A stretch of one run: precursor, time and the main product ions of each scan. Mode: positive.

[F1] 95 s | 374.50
<mz_values>71.0358 73.0326 88.0617 90.0584 105.0880 124.0356 141.0636 177.0409 179.0397 181.0383 194.0638 230.0402 230.0509 232.0470 283.0526 285.0495 287.0415 336.0475 338.0518 340.0387 340.0491</mz_values>
<intensity_values>0.381 0.129 0.462 0.153 0.137 0.051 0.051 1.000 0.963 0.315 0.071 0.058 0.071 0.122 0.122 0.177 0.116 0.103 0.130 0.083 0.103</intensity_values>

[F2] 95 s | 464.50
<mz_values>71.0334 88.0630 177.0447 179.0397 179.0510 181.0345 194.0677 230.0445 232.0406 234.0453 283.0455 285.0447 287.0439 336.0475 338.0493 340.0414 342.0445 391.0504</mz_values>
<intensity_values>0.180 0.261 1.000 0.920 0.180 0.383 0.133 0.168 0.221 0.120 0.339 0.397 0.278 0.156 0.344 0.350 0.128 0.093</intensity_values>

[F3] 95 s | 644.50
<mz_values>177.0409 179.0397 283.0455 285.0471 287.0463 336.0527 337.0567 338.0467 339.0459 340.0465 342.0445 391.0476 391.0615 392.0496 393.0557 444.0460 446.0545 448.0497</mz_values>
<intensity_values>0.427 0.357 0.247 0.551 0.307 0.442 0.351 1.000 0.584 0.859 0.408 0.327 0.402 0.260 0.447 0.409 0.417 0.232</intensity_values>

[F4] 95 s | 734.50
<mz_values>283.0479 283.0573 285.0447 287.0415 336.0527 338.0493 340.0439 342.0445 389.0558 391.0532 393.0473 395.0464 442.0567 444.0549 446.0545 448.0497 450.0464 450.0524 497.0596 499.0553 501.0551 503.0526</mz_values>
<intensity_values>0.190 0.088 0.290 0.169 0.502 1.000 0.860 0.330 0.197 0.486 0.503 0.215 0.185 0.526 0.584 0.375 0.120 0.121 0.229 0.334 0.269 0.127</intensity_values>

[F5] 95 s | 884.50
<mz_values>445.0571 446.0545 447.0471 472.5541 499.0490 499.0616 550.0639 551.0568 552.0605 553.0586 554.0508 554.0641 555.0440 555.0606 556.0547 578.5631 604.0704 605.0658 606.0551 607.0625 608.0534 609.0590</mz_values>
<intensity_values>0.404 0.492 0.375 0.393 0.404 0.396 0.337 0.617 1.000 0.920 0.724 0.750 0.381 0.433 0.350 0.387 0.468 0.717 0.818 0.686 0.561 0.416</intensity_values>

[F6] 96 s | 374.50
<mz_values>71.0356 73.0348 88.0627 90.0608 105.0891 107.0823 124.0368 141.0615 177.0405 179.0393 181.0379 183.0361 230.0504 232.0422 283.0449 285.0513 287.0433 287.0529 336.0547 338.0409 338.0590 340.0563</mz_values>
<intensity_values>0.478 0.200 0.473 0.176 0.239 0.059 0.059 0.068 1.000 0.871 0.322 0.068 0.076 0.118 0.110 0.161 0.085 0.076 0.110 0.135 0.127 0.110</intensity_values>

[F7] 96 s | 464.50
<mz_values>71.0356 88.0614 177.0424 179.0374 181.0341 194.0673 230.0440 232.0422 234.0426 283.0497 285.0442 287.0409 336.0521 338.0486 340.0459 342.0413 342.0517 391.0441 393.0550</mz_values>
<intensity_values>0.141 0.174 1.000 0.882 0.322 0.101 0.170 0.223 0.109 0.231 0.435 0.284 0.216 0.279 0.311 0.146 0.103 0.109 0.101</intensity_values>

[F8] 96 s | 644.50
<mz_values>177.0405 179.0374 283.0473 285.0442 286.0453 287.0385 336.0521 337.0509 338.0538 339.0453 340.0459 341.0377 342.0439 391.0497 392.0545 393.0494 395.0458 444.0542 446.0508</mz_values>
<intensity_values>0.446 0.468 0.366 0.599 0.194 0.345 0.350 0.268 1.000 0.450 0.789 0.208 0.283 0.348 0.193 0.310 0.205 0.276 0.451</intensity_values>

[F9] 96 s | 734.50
<mz_values>283.0473 285.0442 287.0457 336.0521 338.0486 340.0459 342.0439 389.0551 389.0607 391.0497 393.0494 395.0486 442.0590 444.0571 446.0508 448.0490 450.0517 497.0557 497.0620 499.0514 501.0512 501.0607</mz_values>
<intensity_values>0.241 0.309 0.213 0.622 1.000 0.861 0.370 0.179 0.184 0.496 0.547 0.224 0.171 0.471 0.547 0.342 0.135 0.210 0.210 0.247 0.212 0.167</intensity_values>

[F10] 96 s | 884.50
<mz_values>446.0449 446.0508 499.0483 551.0593 551.0659 552.0498 552.0598 553.0511 553.0611 554.0500 554.0567 554.0667 555.0465 555.0532 605.0580 605.0719 606.0473 606.0577 606.0646 606.0716 607.0512 607.0651</mz_values>
<intensity_values>0.655 0.542 0.527 0.764 0.636 0.712 1.000 0.983 0.844 0.727 0.819 0.588 0.519 0.558 0.535 0.560 0.635 0.649 0.706 0.633 0.689 0.537</intensity_values>

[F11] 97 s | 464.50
<mz_values>71.0354 88.0612 90.0592 105.0875 177.0402 179.0409 181.0357 194.0690 196.0646 230.0459 232.0398 234.0380 283.0470 285.0462 287.0406 289.0323 336.0517 338.0483 340.0482 342.0487 391.0465 393.0462</mz_values>
<intensity_values>0.175 0.221 0.093 0.127 1.000 0.930 0.270 0.136 0.086 0.183 0.232 0.114 0.265 0.359 0.226 0.087 0.179 0.339 0.239 0.115 0.082 0.094</intensity_values>

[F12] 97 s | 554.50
<mz_values>71.0366 88.0626 177.0402 179.0409 181.0338 232.0441 283.0446 285.0462 287.0478 336.0491 337.0454 338.0483 339.0449 340.0508 342.0461 391.0521 393.0546 395.0510 444.0537 446.0534 448.0456</mz_values>
<intensity_values>0.219 0.205 0.585 0.659 0.219 0.277 0.404 0.747 0.307 0.455 0.219 1.000 0.351 0.678 0.338 0.387 0.335 0.233 0.205 0.302 0.246</intensity_values>

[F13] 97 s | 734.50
<mz_values>283.0470 285.0462 287.0406 287.0454 336.0517 338.0509 340.0456 342.0435 389.0547 391.0521 393.0490 395.0482 442.0556 442.0615 444.0537 446.0534 448.0456 448.0516 450.0453 497.0615 499.0573 501.0539</mz_values>
<intensity_values>0.149 0.300 0.188 0.167 0.561 1.000 0.900 0.339 0.189 0.536 0.524 0.241 0.211 0.216 0.596 0.649 0.375 0.429 0.148 0.260 0.341 0.261</intensity_values>

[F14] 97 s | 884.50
<mz_values>445.0560 446.0445 446.0504 446.0564 551.0555 551.0621 551.0721 552.0593 553.0440 553.0606 554.0529 554.0629 554.0728 555.0494 555.0593 605.0541 605.0645 605.0714 606.0537 606.0641 607.0577 608.0590</mz_values>
<intensity_values>0.489 0.487 0.647 0.451 0.596 0.742 0.578 1.000 0.664 0.990 0.883 0.654 0.505 0.503 0.437 0.512 0.747 0.536 0.583 0.581 0.592 0.458</intensity_values>

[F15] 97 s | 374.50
<mz_values>71.0342 73.0322 88.0612 90.0592 105.0874 107.0850 124.0349 177.0419 179.0369 181.0336 196.0663 230.0413 232.0416 234.0355 283.0442 285.0410 287.0378 289.0367 336.0512 338.0452 340.0424 342.0456</mz_values>
<intensity_values>0.380 0.128 0.361 0.158 0.130 0.070 0.064 1.000 0.932 0.335 0.057 0.082 0.127 0.070 0.134 0.194 0.089 0.051 0.070 0.108 0.070 0.044</intensity_values>

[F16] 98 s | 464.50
<mz_values>71.0354 88.0625 177.0438 179.0407 181.0374 194.0667 196.0643 230.0370 232.0395 234.0377 283.0465 285.0434 287.0378 289.0415 336.0460 338.0529 340.0398 342.0325 342.0482 391.0431 393.0400 444.0530</mz_values>
<intensity_values>0.146 0.175 0.992 1.000 0.464 0.104 0.137 0.194 0.269 0.128 0.258 0.405 0.275 0.120 0.189 0.422 0.337 0.138 0.146 0.104 0.113 0.104</intensity_values>

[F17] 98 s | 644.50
<mz_values>177.0381 179.0407 283.0465 285.0434 287.0473 336.0512 337.0526 338.0478 339.0443 340.0528 342.0430 391.0486 392.0562 393.0456 395.0475 444.0559 445.0522 446.0526 448.0419</mz_values>
<intensity_values>0.413 0.430 0.243 0.422 0.386 0.380 0.281 1.000 0.407 0.679 0.256 0.579 0.305 0.489 0.218 0.310 0.242 0.380 0.244</intensity_values>

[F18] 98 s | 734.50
<mz_values>283.0465 285.0434 287.0402 287.0449 336.0512 338.0452 340.0450 342.0430 389.0569 391.0486 393.0483 395.0447 442.0608 444.0559 446.0497 448.0478 450.0415 450.0475 497.0512 497.0606 499.0564 501.0530</mz_values>
<intensity_values>0.182 0.287 0.177 0.166 0.550 1.000 0.867 0.351 0.204 0.522 0.541 0.256 0.199 0.532 0.594 0.381 0.126 0.133 0.207 0.265 0.305 0.259</intensity_values>

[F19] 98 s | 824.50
<mz_values>336.0564 338.0478 340.0424 389.0541 391.0515 393.0483 395.0419 442.0548 444.0589 445.0463 446.0526 448.0449 495.0594 497.0638 499.0564 501.0593 503.0504 550.0551 551.0612 552.0583 554.0519 605.0634</mz_values>
<intensity_values>0.254 0.536 0.382 0.224 0.583 0.596 0.265 0.329 0.877 0.252 1.000 0.484 0.216 0.758 0.896 0.644 0.264 0.294 0.264 0.447 0.211 0.241</intensity_values>

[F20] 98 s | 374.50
<mz_values>71.0366 73.0322 88.0639 90.0606 105.0875 107.0851 124.0381 126.0381 177.0439 179.0389 181.0375 196.0645 230.0500 232.0439 283.0420 285.0460 287.0451 336.0462 338.0453 340.0478</mz_values>
<intensity_values>0.386 0.130 0.486 0.166 0.158 0.080 0.067 0.067 0.837 1.000 0.242 0.067 0.073 0.106 0.128 0.170 0.100 0.060 0.153 0.115</intensity_values>

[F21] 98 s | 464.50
<mz_values>71.0354 88.0626 90.0606 105.0889 177.0420 179.0389 181.0337 194.0669 196.0665 230.0457 232.0461 234.0400 283.0467 285.0412 287.0427 289.0368 336.0514 338.0428 340.0478 342.0432 391.0545 393.0458</mz_values>
<intensity_values>0.096 0.167 0.094 0.094 0.928 1.000 0.381 0.101 0.094 0.135 0.189 0.087 0.265 0.435 0.259 0.121 0.186 0.306 0.243 0.122 0.114 0.081</intensity_values>

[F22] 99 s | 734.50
<mz_values>283.0467 285.0460 287.0427 336.0514 338.0479 340.0426 342.0432 389.0515 389.0571 391.0517 393.0458 395.0422 395.0506 442.0551 444.0532 446.0499 448.0481 450.0477 497.0546 499.0567 501.0501 503.0476</mz_values>
<intensity_values>0.189 0.298 0.179 0.546 1.000 0.847 0.334 0.202 0.212 0.567 0.593 0.227 0.223 0.228 0.661 0.724 0.512 0.168 0.333 0.394 0.325 0.164</intensity_values>

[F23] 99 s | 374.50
<mz_values>71.0343 73.0323 88.0626 90.0580 105.0861 107.0866 124.0382 177.0422 179.0409 181.0339 194.0690 198.9051 230.0416 230.0480 232.0419 234.0466 283.0446 285.0414 287.0429 336.0490 338.0482 340.0403</mz_values>
<intensity_values>0.496 0.189 0.442 0.191 0.100 0.069 0.077 0.971 1.000 0.264 0.093 0.077 0.077 0.093 0.131 0.069 0.123 0.141 0.139 0.069 0.147 0.116</intensity_values>

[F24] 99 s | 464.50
<mz_values>71.0343 73.0323 88.0626 177.0422 179.0372 181.0339 194.0670 196.0666 230.0459 232.0419 234.0337 283.0517 285.0414 287.0406 289.0370 336.0465 338.0456 340.0455 342.0408 391.0464 393.0405 393.0517</mz_values>
<intensity_values>0.146 0.088 0.188 1.000 0.891 0.331 0.099 0.090 0.174 0.199 0.128 0.266 0.412 0.258 0.076 0.155 0.376 0.319 0.144 0.109 0.084 0.089</intensity_values>

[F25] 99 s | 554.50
<mz_values>71.0343 177.0403 179.0372 181.0339 230.0437 232.0419 283.0469 285.0438 287.0406 336.0516 337.0453 338.0456 338.0689 339.0448 339.0552 340.0455 342.0408 391.0547 393.0433 444.0565 446.0413 446.0562</mz_values>
<intensity_values>0.237 0.519 0.645 0.177 0.166 0.188 0.353 0.628 0.286 0.460 0.199 1.000 0.210 0.350 0.246 0.686 0.350 0.317 0.284 0.224 0.202 0.212</intensity_values>

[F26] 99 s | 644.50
<mz_values>177.0478 179.0372 283.0517 285.0414 287.0381 336.0465 337.0531 338.0482 339.0448 340.0481 342.0460 391.0492 392.0512 393.0517 444.0446 444.0536 446.0473 448.0514</mz_values>
<intensity_values>0.325 0.370 0.230 0.377 0.350 0.327 0.240 1.000 0.419 0.793 0.264 0.328 0.226 0.412 0.209 0.254 0.409 0.244</intensity_values>

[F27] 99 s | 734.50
<mz_values>283.0493 285.0438 287.0406 336.0516 338.0482 340.0429 342.0382 342.0434 389.0518 391.0492 393.0489 395.0481 442.0525 442.0584 444.0536 444.0595 446.0502 448.0484 497.0518 497.0581 499.0539 501.0536</mz_values>
<intensity_values>0.203 0.337 0.219 0.552 1.000 0.851 0.328 0.349 0.171 0.502 0.493 0.208 0.141 0.149 0.456 0.368 0.576 0.358 0.177 0.194 0.276 0.215</intensity_values>

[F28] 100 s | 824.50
<mz_values>336.0490 338.0482 340.0429 391.0547 393.0461 442.0495 444.0536 446.0473 448.0454 495.0507 497.0581 499.0508 501.0505 503.0385 550.0557 551.0519 552.0623 553.0471 605.0641 606.0568 607.0608</mz_values>
<intensity_values>0.301 0.617 0.423 0.557 0.537 0.339 1.000 0.852 0.513 0.277 0.726 0.818 0.637 0.272 0.347 0.406 0.439 0.271 0.360 0.277 0.271</intensity_values>

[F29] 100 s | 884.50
<mz_values>444.0536 445.0558 446.0532 447.0458 471.5536 472.5527 473.5528 474.5479 498.0492 499.0508 500.0533 551.0552 552.0590 553.0570 554.0493 555.0557 579.5526 605.0607 606.0568 607.0608 608.0517 608.0656</mz_values>
<intensity_values>0.403 0.489 0.539 0.437 0.425 0.466 0.466 0.316 0.348 0.509 0.362 0.688 1.000 0.984 0.767 0.531 0.337 0.629 0.644 0.567 0.371 0.331</intensity_values>

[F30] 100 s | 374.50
<mz_values>71.0358 73.0326 88.0630 88.0696 90.0570 105.0893 141.0651 177.0408 179.0396 181.0344 194.0735 196.0652 230.0444 232.0383 283.0500 285.0398 285.0517 287.0437 336.0473 336.0577 338.0439 340.0438</mz_values>
<intensity_values>0.375 0.109 0.510 0.064 0.119 0.101 0.067 1.000 0.931 0.363 0.101 0.067 0.126 0.160 0.143 0.160 0.187 0.152 0.084 0.084 0.189 0.118</intensity_values>

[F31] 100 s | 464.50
<mz_values>71.0358 88.0630 105.0879 177.0427 179.0396 181.0382 194.0676 196.0612 230.0465 232.0426 234.0365 283.0477 285.0422 287.0437 289.0426 336.0499 338.0465 340.0438 340.0568 342.0469 391.0474 393.0415</mz_values>
<intensity_values>0.137 0.196 0.079 1.000 0.967 0.300 0.129 0.079 0.179 0.190 0.092 0.235 0.388 0.230 0.099 0.188 0.315 0.216 0.203 0.111 0.086 0.092</intensity_values>

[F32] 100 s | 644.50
<mz_values>177.0389 177.0427 179.0358 179.0396 285.0446 287.0461 336.0499 336.0551 337.0462 338.0491 339.0483 339.0535 340.0438 340.0594 391.0390 391.0474 391.0557 392.0550 393.0471 446.0513 446.0603 448.0465</mz_values>
<intensity_values>0.269 0.278 0.294 0.300 0.481 0.285 0.372 0.370 0.293 1.000 0.429 0.392 0.911 0.372 0.265 0.383 0.345 0.278 0.346 0.396 0.283 0.267</intensity_values>

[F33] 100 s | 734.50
<mz_values>283.0500 285.0446 287.0413 336.0499 338.0491 340.0438 342.0417 389.0555 391.0529 393.0499 395.0435 442.0535 442.0595 444.0547 446.0513 448.0495 450.0432 497.0530 497.0593 499.0519 501.0486 501.0549</mz_values>
<intensity_values>0.188 0.298 0.204 0.521 1.000 0.758 0.298 0.143 0.448 0.463 0.177 0.141 0.150 0.521 0.531 0.349 0.105 0.191 0.200 0.299 0.213 0.203</intensity_values>

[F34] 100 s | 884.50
<mz_values>445.0539 446.0483 447.0469 471.5547 472.5569 473.5509 498.0504 499.0519 500.0450 501.0517 550.0670 551.0632 552.0504 552.0703 553.0550 554.0573 555.0537 579.5641 605.0586 606.0652 607.0622 608.0531</mz_values>
<intensity_values>0.433 0.480 0.320 0.369 0.407 0.404 0.309 0.406 0.344 0.318 0.363 0.628 0.834 0.695 1.000 0.676 0.495 0.300 0.409 0.419 0.403 0.312</intensity_values>

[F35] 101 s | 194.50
<mz_values>65.0359 67.9340 71.0367 75.0251 77.0384 90.9020 91.0513 92.8992 97.9668 103.9110 107.0400 107.0473 107.0546 108.9588 119.0484 131.9267 133.9220 135.0442 136.0426 149.0176 192.1327 192.1425</mz_values>
<intensity_values>0.080 0.193 0.080 0.097 0.225 0.177 0.231 0.144 0.144 0.080 0.167 0.561 0.136 0.144 0.294 0.128 0.097 1.000 0.098 0.097 0.097 0.097</intensity_values>

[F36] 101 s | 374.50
<mz_values>71.0344 73.0336 88.0614 90.0594 105.0876 124.0352 126.0367 141.0682 177.0405 179.0393 181.0360 230.0376 230.0462 232.0423 283.0544 285.0561 287.0362 336.0444 338.0539 340.0381</mz_values>
<intensity_values>0.598 0.195 0.672 0.179 0.189 0.079 0.070 0.079 1.000 0.896 0.305 0.053 0.097 0.114 0.141 0.169 0.088 0.097 0.105 0.088</intensity_values>

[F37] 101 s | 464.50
<mz_values>71.0355 88.0627 105.0862 177.0405 179.0374 179.0506 181.0341 194.0673 196.0609 230.0419 232.0401 234.0405 283.0473 285.0442 287.0433 289.0351 336.0521 338.0435 340.0407 342.0413 391.0497 393.0494</mz_values>
<intensity_values>0.158 0.229 0.114 1.000 0.972 0.218 0.305 0.112 0.106 0.160 0.205 0.119 0.270 0.361 0.291 0.106 0.182 0.343 0.267 0.162 0.113 0.112</intensity_values>

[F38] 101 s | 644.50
<mz_values>177.0424 179.0412 283.0449 285.0466 287.0410 336.0547 337.0561 338.0487 339.0453 340.0486 341.0429 342.0413 391.0497 392.0490 393.0467 444.0572 446.0330 446.0509 448.0551</mz_values>
<intensity_values>0.377 0.437 0.240 0.461 0.327 0.313 0.238 1.000 0.478 0.589 0.225 0.227 0.277 0.224 0.383 0.316 0.206 0.342 0.224</intensity_values>

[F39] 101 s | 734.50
<mz_values>283.0473 285.0466 287.0433 336.0495 338.0461 340.0434 342.0413 389.0551 391.0525 393.0467 393.0522 395.0430 442.0472 442.0591 444.0542 446.0479 448.0461 450.0428 497.0589 499.0515 501.0513 503.0487</mz_values>
<intensity_values>0.208 0.314 0.203 0.593 1.000 0.818 0.358 0.182 0.548 0.480 0.444 0.240 0.131 0.185 0.530 0.596 0.375 0.132 0.243 0.298 0.234 0.120</intensity_values>

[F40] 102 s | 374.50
<mz_values>71.0357 73.0325 88.0628 90.0582 105.0892 124.0369 141.0633 177.0425 179.0394 181.0342 183.0362 196.0610 196.9072 230.0462 232.0423 283.0473 285.0418 287.0338 287.0410 336.0573 338.0487 340.0434</mz_values>
<intensity_values>0.479 0.184 0.443 0.171 0.141 0.083 0.059 0.961 1.000 0.296 0.053 0.071 0.059 0.112 0.113 0.160 0.190 0.077 0.124 0.077 0.147 0.101</intensity_values>

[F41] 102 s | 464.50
<mz_values>71.0368 88.0602 177.0406 179.0394 181.0342 196.0630 230.0419 232.0423 234.0362 283.0497 285.0442 287.0410 289.0399 336.0547 338.0487 340.0486 342.0465 391.0469 393.0354 393.0522 446.0538</mz_values>
<intensity_values>0.127 0.128 1.000 0.981 0.287 0.115 0.135 0.220 0.106 0.276 0.357 0.220 0.077 0.155 0.325 0.254 0.153 0.086 0.091 0.092 0.082</intensity_values>

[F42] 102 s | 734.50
<mz_values>283.0497 285.0442 287.0410 336.0495 338.0487 340.0434 342.0413 389.0495 389.0551 391.0525 393.0494 395.0430 395.0486 442.0560 444.0541 446.0508 448.0490 450.0457 450.0517 497.0588 499.0514 501.0511</mz_values>
<intensity_values>0.247 0.345 0.214 0.588 1.000 0.871 0.381 0.169 0.191 0.520 0.494 0.235 0.230 0.170 0.483 0.546 0.354 0.105 0.102 0.214 0.267 0.219</intensity_values>

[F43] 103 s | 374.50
<mz_values>71.0356 71.0415 73.0312 88.0601 90.0581 105.0876 124.0368 126.0351 141.0648 143.0638 177.0405 179.0392 181.0378 194.0652 230.0461 232.0422 283.0519 285.0464 287.0360 336.0494 338.0459 340.0458</mz_values>
<intensity_values>0.375 0.058 0.124 0.378 0.159 0.130 0.067 0.060 0.054 0.054 1.000 0.920 0.242 0.060 0.115 0.134 0.122 0.178 0.074 0.074 0.130 0.115</intensity_values>

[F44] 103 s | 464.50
<mz_values>71.0344 88.0601 105.0876 177.0405 179.0392 181.0378 194.0652 196.0688 230.0482 232.0422 234.0382 283.0448 285.0441 287.0408 289.0373 336.0416 338.0485 340.0458 342.0490 391.0412 393.0576</mz_values>
<intensity_values>0.199 0.232 0.124 1.000 0.904 0.271 0.092 0.081 0.169 0.203 0.112 0.229 0.414 0.256 0.092 0.201 0.320 0.297 0.118 0.099 0.086</intensity_values>

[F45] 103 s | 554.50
<mz_values>71.0356 177.0386 179.0392 181.0359 230.0461 232.0400 283.0496 285.0393 285.0488 287.0408 336.0494 337.0482 338.0485 339.0477 340.0432 342.0463 391.0468 391.0635 393.0464 444.0569 446.0477 499.0512</mz_values>
<intensity_values>0.258 0.792 0.678 0.275 0.193 0.324 0.392 0.719 0.864 0.432 0.633 0.275 1.000 0.374 0.858 0.341 0.345 0.329 0.346 0.293 0.242 0.209</intensity_values>

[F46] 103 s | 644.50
<mz_values>177.0423 179.0392 283.0519 285.0417 287.0456 336.0545 337.0508 338.0459 339.0503 340.0406 342.0411 391.0523 392.0432 393.0520 395.0428 444.0540 446.0447 446.0596 448.0428</mz_values>
<intensity_values>0.323 0.544 0.287 0.594 0.343 0.425 0.330 1.000 0.511 0.863 0.333 0.450 0.328 0.457 0.253 0.315 0.438 0.427 0.263</intensity_values>

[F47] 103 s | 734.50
<mz_values>283.0472 285.0441 287.0408 336.0519 338.0459 340.0458 342.0411 389.0549 391.0523 393.0464 395.0428 442.0558 442.0618 444.0540 446.0477 448.0488 450.0425 450.0485 497.0523 497.0617 499.0544 501.0510</mz_values>
<intensity_values>0.204 0.309 0.209 0.526 1.000 0.828 0.343 0.179 0.500 0.531 0.252 0.171 0.147 0.463 0.484 0.325 0.118 0.124 0.173 0.170 0.244 0.190</intensity_values>

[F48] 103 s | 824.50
<mz_values>336.0545 338.0485 340.0458 389.0466 389.0577 391.0523 393.0492 395.0400 442.0558 444.0569 445.0532 446.0536 448.0518 497.0555 499.0575 501.0573 503.0515 550.0562 551.0624 552.0529 554.0498 605.0612</mz_values>
<intensity_values>0.243 0.422 0.348 0.207 0.215 0.511 0.439 0.223 0.267 0.823 0.249 1.000 0.464 0.625 0.776 0.497 0.221 0.286 0.256 0.334 0.208 0.252</intensity_values>

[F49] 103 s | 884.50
<mz_values>444.0540 445.0503 446.0566 447.0551 471.5571 472.5439 473.5532 499.0544 500.0506 501.0510 550.0629 551.0657 552.0595 553.0542 554.0498 555.0496 604.0624 605.0612 606.0574 607.0509 608.0522 609.0474</mz_values>
<intensity_values>0.351 0.423 0.568 0.379 0.439 0.443 0.341 0.498 0.315 0.362 0.342 0.616 1.000 0.887 0.818 0.491 0.325 0.669 0.544 0.559 0.423 0.323</intensity_values>

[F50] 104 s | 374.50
<mz_values>71.0347 73.0303 88.0618 90.0585 105.0895 107.0842 124.0388 177.0429 179.0398 181.0365 194.0678 230.0424 230.0488 232.0385 283.0408 283.0503 285.0448 287.0391 336.0553 338.0389 340.0466</mz_values>
<intensity_values>0.337 0.098 0.434 0.138 0.137 0.051 0.064 1.000 0.762 0.231 0.071 0.064 0.077 0.109 0.090 0.109 0.225 0.109 0.090 0.124 0.083</intensity_values>

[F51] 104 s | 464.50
<mz_values>71.0359 88.0618 105.0881 177.0429 179.0379 181.0346 194.0678 196.0654 230.0467 232.0406 234.0345 283.0503 285.0448 287.0415 289.0404 336.0501 338.0467 340.0414 342.0393 391.0476 393.0417 393.0557</mz_values>
<intensity_values>0.161 0.172 0.073 0.919 1.000 0.238 0.076 0.121 0.146 0.189 0.117 0.178 0.376 0.305 0.080 0.174 0.315 0.232 0.105 0.107 0.072 0.080</intensity_values>

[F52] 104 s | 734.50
<mz_values>283.0503 285.0448 287.0415 336.0501 336.0553 338.0467 340.0440 342.0445 389.0530 391.0504 393.0473 395.0465 442.0567 444.0549 446.0515 448.0468 450.0434 450.0554 497.0564 499.0553 501.0488 503.0430</mz_values>
<intensity_values>0.207 0.293 0.191 0.568 0.479 1.000 0.820 0.348 0.194 0.532 0.541 0.256 0.189 0.496 0.552 0.378 0.131 0.105 0.224 0.271 0.215 0.100</intensity_values>

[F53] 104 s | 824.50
<mz_values>336.0501 338.0441 340.0414 391.0504 393.0417 442.0656 444.0519 446.0515 448.0497 450.0434 497.0627 499.0553 501.0551 503.0462 550.0507 551.0634 552.0572 554.0608 605.0657 607.0624 711.0600 713.0775</mz_values>
<intensity_values>0.237 0.446 0.287 0.486 0.377 0.241 0.881 0.855 0.442 0.235 0.802 1.000 0.560 0.318 0.320 0.383 0.485 0.269 0.310 0.287 0.255 0.241</intensity_values>

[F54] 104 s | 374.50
<mz_values>71.0344 73.0312 88.0615 90.0582 105.0849 124.0369 177.0407 179.0376 181.0380 230.0378 232.0360 232.0424 234.0385 283.0357 283.0523 285.0421 287.0436 289.0401 336.0446 338.0515 340.0436</mz_values>
<intensity_values>0.412 0.157 0.415 0.175 0.141 0.060 1.000 0.854 0.210 0.060 0.069 0.094 0.060 0.069 0.129 0.219 0.137 0.077 0.060 0.146 0.086</intensity_values>

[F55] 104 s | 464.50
<mz_values>71.0356 88.0615 90.0595 177.0407 179.0394 181.0361 194.0694 196.0650 230.0442 232.0424 234.0364 283.0452 285.0492 287.0460 289.0329 336.0446 338.0464 340.0462 342.0363 391.0556 393.0414 446.0483</mz_values>
<intensity_values>0.147 0.214 0.082 0.998 1.000 0.315 0.109 0.109 0.161 0.184 0.132 0.260 0.369 0.291 0.092 0.156 0.301 0.240 0.133 0.093 0.083 0.082</intensity_values>

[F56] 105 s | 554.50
<mz_values>71.0332 177.0444 179.0394 181.0361 230.0421 232.0360 283.0475 285.0492 286.0407 287.0412 336.0498 338.0438 339.0378 340.0410 342.0442 391.0556 393.0526 444.0456 446.0512 448.0494</mz_values>
<intensity_values>0.181 0.578 0.698 0.203 0.204 0.191 0.343 0.661 0.203 0.406 0.418 1.000 0.315 0.797 0.282 0.396 0.283 0.206 0.278 0.219</intensity_values>

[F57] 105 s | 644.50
<mz_values>177.0425 179.0413 283.0428 285.0468 287.0460 336.0576 337.0486 338.0490 339.0456 340.0436 342.0416 391.0473 392.0493 393.0470 444.0516 446.0483 446.0602 448.0405</mz_values>
<intensity_values>0.501 0.425 0.284 0.536 0.332 0.289 0.220 1.000 0.468 0.783 0.285 0.565 0.234 0.384 0.311 0.370 0.311 0.247</intensity_values>

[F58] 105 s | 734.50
<mz_values>283.0475 285.0444 287.0436 336.0524 338.0464 340.0436 342.0416 389.0527 389.0582 391.0500 393.0470 395.0433 442.0534 442.0594 444.0546 446.0512 448.0464 450.0431 497.0593 499.0550 501.0516 503.0491</mz_values>
<intensity_values>0.211 0.290 0.200 0.571 1.000 0.802 0.359 0.182 0.175 0.527 0.493 0.229 0.163 0.176 0.480 0.495 0.357 0.130 0.201 0.244 0.176 0.101</intensity_values>

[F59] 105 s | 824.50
<mz_values>338.0438 340.0462 391.0584 393.0497 442.0534 444.0575 446.0483 448.0494 471.5577 495.0581 497.0561 499.0550 501.0548 550.0536 551.0598 552.0569 553.0483 603.0652 605.0482 605.0655 607.0622 711.0861</mz_values>
<intensity_values>0.462 0.323 0.507 0.400 0.351 0.909 0.931 0.466 0.316 0.335 0.991 1.000 0.700 0.577 0.505 0.592 0.352 0.324 0.344 0.437 0.312 0.308</intensity_values>

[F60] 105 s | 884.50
<mz_values>444.0575 445.0568 446.0572 447.0468 471.5608 472.5630 473.5569 499.0550 500.0576 551.0532 552.0569 553.0549 554.0538 555.0470 578.5560 579.5573 604.0667 605.0586 606.0547 606.0687 607.0587 608.0600</mz_values>
<intensity_values>0.402 0.521 0.709 0.426 0.437 0.395 0.395 0.469 0.339 0.660 1.000 0.827 0.767 0.541 0.330 0.364 0.372 0.585 0.596 0.538 0.601 0.331</intensity_values>

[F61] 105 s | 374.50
<mz_values>71.0343 73.0311 88.0627 90.0607 105.0876 107.0867 124.0368 141.0615 177.0405 179.0374 180.0428 181.0341 194.0633 230.0462 232.0401 283.0450 285.0442 287.0410 336.0444 338.0487 340.0330 340.0486</mz_values>
<intensity_values>0.417 0.115 0.390 0.116 0.158 0.057 0.064 0.057 0.879 1.000 0.058 0.293 0.057 0.100 0.092 0.114 0.159 0.085 0.071 0.123 0.064 0.071</intensity_values>

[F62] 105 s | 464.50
<mz_values>71.0343 88.0601 90.0594 105.0876 177.0405 179.0412 181.0341 196.0649 230.0440 232.0401 234.0383 283.0497 285.0442 287.0457 289.0375 336.0496 338.0435 340.0434 342.0413 391.0498 393.0467 446.0569</mz_values>
<intensity_values>0.175 0.177 0.085 0.096 0.979 1.000 0.317 0.096 0.148 0.197 0.103 0.213 0.379 0.252 0.103 0.174 0.316 0.235 0.134 0.091 0.091 0.096</intensity_values>

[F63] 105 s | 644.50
<mz_values>177.0424 179.0393 283.0450 285.0442 287.0410 336.0547 337.0510 338.0487 339.0453 340.0486 341.0403 342.0387 391.0498 392.0518 393.0523 444.0543 445.0535 446.0480</mz_values>
<intensity_values>0.375 0.380 0.272 0.597 0.441 0.314 0.300 1.000 0.647 0.668 0.188 0.199 0.369 0.209 0.399 0.280 0.196 0.303</intensity_values>

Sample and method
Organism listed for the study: Water
Preparation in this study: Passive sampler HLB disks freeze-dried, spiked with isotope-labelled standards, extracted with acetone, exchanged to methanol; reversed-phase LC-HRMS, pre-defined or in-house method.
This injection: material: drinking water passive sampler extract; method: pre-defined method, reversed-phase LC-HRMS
